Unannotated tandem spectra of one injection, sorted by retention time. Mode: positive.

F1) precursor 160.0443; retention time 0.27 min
# MZ,Relative
98.095,999
150.907,999

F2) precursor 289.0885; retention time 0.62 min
# MZ,Relative
289.092,999
185.045,123
238.005,117
271.967,117
286.985,117
264.054,114
84.041,107
220.048,107
265.037,101
285.043,98

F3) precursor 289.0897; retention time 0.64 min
# MZ,Relative
289.093,999
203.050,169
214.988,136
190.990,120
261.010,116
240.010,108
237.024,104
286.957,104
158.045,96
271.038,96

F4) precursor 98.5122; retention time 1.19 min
# MZ,Relative
87.003,999
96.010,920
82.996,490

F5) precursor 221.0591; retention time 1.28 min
# MZ,Relative
221.061,999
186.091,292
185.082,82
209.988,48
131.976,41
137.936,41
198.972,40
208.012,40
180.041,39
108.061,35

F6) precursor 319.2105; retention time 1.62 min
# MZ,Relative
171.099,999
172.103,150
236.028,85
285.933,82
314.796,74
250.049,71
289.079,62
284.851,57
269.139,54
317.079,54

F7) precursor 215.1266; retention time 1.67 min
# MZ,Relative
215.124,999
177.054,346
181.790,142
188.977,138
168.035,135
211.006,128
156.070,111
179.015,107
127.052,100
178.962,97

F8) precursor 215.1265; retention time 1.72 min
# MZ,Relative
215.127,999
177.057,327
207.038,92
195.054,87
147.029,76
149.944,76
155.973,74
178.068,69
193.119,69
178.976,66

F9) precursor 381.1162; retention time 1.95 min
# MZ,Relative
381.119,999
354.000,123
233.023,99
159.026,78
356.200,66
379.463,66
185.043,54
126.967,51
359.248,48

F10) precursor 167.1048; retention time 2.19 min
# MZ,Relative
167.105,999
84.955,132
125.982,118
162.003,106
143.998,76
95.089,71
133.984,71
147.056,57
158.971,52
154.991,50

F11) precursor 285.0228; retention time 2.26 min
# MZ,Relative
156.011,999
285.024,936
157.013,164
155.007,90
145.029,88
283.117,86
131.023,66
213.986,61
262.918,61
165.987,50

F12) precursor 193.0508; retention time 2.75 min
# MZ,Relative
193.052,999
146.822,68
185.981,59
184.998,50
168.922,46
122.986,43
158.098,43
169.953,42
161.946,40
127.001,34

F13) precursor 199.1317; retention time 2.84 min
# MZ,Relative
199.134,999
176.975,241
161.058,225
195.029,196
186.186,175
131.029,129
156.050,125
197.015,125
115.958,121
144.968,117

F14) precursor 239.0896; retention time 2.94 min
# MZ,Relative
165.050,999
178.977,962
200.065,888
147.048,814
125.999,777
197.996,666
178.176,555
153.978,444

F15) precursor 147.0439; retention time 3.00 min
# MZ,Relative
147.046,999
137.042,121
119.049,113
119.032,84
119.063,84
140.986,71

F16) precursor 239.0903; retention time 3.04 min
# MZ,Relative
239.092,999
147.044,246
177.009,207
193.142,192
188.993,157
202.111,157
206.974,153
218.972,153
227.025,148
194.916,143

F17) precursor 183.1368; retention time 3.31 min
# MZ,Relative
183.136,999
141.962,417
159.968,316
153.969,121
169.984,106
109.040,98
130.968,95
126.967,92
172.996,74
143.993,65

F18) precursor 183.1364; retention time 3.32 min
# MZ,Relative
183.137,999
159.969,691
141.958,286
144.023,157
162.012,135
167.998,116
177.057,112
150.065,106
158.995,100
167.040,100

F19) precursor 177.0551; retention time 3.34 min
# MZ,Relative
177.056,999
121.063,203
133.067,122
118.039,71
153.919,64
169.986,51
149.052,45

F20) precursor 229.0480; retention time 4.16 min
# MZ,Relative
229.049,999
175.009,132
162.009,109
176.981,106
165.061,103
140.984,83
219.054,73
186.959,69
200.001,69
136.952,66

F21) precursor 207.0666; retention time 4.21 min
# MZ,Relative
207.068,999
192.046,128
141.052,81
144.001,75
205.004,73
170.014,60
151.072,50
184.993,48
167.939,33

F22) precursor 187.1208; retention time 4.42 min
# MZ,Relative
187.122,999
84.958,270
163.943,257
146.960,211
158.013,197
131.896,147
145.931,147
143.997,142
147.049,142
136.991,137

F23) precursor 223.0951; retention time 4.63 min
# MZ,Relative
223.096,999
183.034,117
140.001,109
199.986,90
218.006,83

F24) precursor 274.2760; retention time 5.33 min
# MZ,Relative
274.276,999
232.012,113
196.979,107
171.030,103
182.975,97
85.101,81
257.255,78
265.000,55

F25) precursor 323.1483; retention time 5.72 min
# MZ,Relative
299.894,999
135.086,971
218.033,888
219.018,777
290.966,666
307.032,638
321.233,610
197.012,555
289.081,555
185.984,500

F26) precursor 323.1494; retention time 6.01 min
# MZ,Relative
323.147,999
189.977,69
289.143,50
301.084,50
318.897,49
316.002,46
236.884,43
271.065,39
281.008,37
315.075,36

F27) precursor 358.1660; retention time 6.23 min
# MZ,Relative
358.164,999
156.037,299
228.059,139
277.135,107
332.125,84
260.944,70
238.065,66
149.014,64
237.033,64
117.021,56

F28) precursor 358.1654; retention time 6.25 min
# MZ,Relative
358.167,999
277.141,226
228.066,71
293.055,61
125.032,48
221.028,47
332.063,47
219.043,45
302.076,44
278.143,41

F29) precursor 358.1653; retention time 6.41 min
# MZ,Relative
358.164,999
306.679,70
327.921,65
220.107,63
350.941,59
331.908,57
95.084,55
80.947,54
315.984,54
321.942,54

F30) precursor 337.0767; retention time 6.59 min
# MZ,Relative
337.078,999
248.894,130
280.093,95
308.894,87
200.941,83
258.267,79
308.922,67
222.005,55
313.009,55

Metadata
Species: Citrus medica
Mass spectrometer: maXis 4G
Material: leaf
Strain: Citron
Extract: ethanol
Title: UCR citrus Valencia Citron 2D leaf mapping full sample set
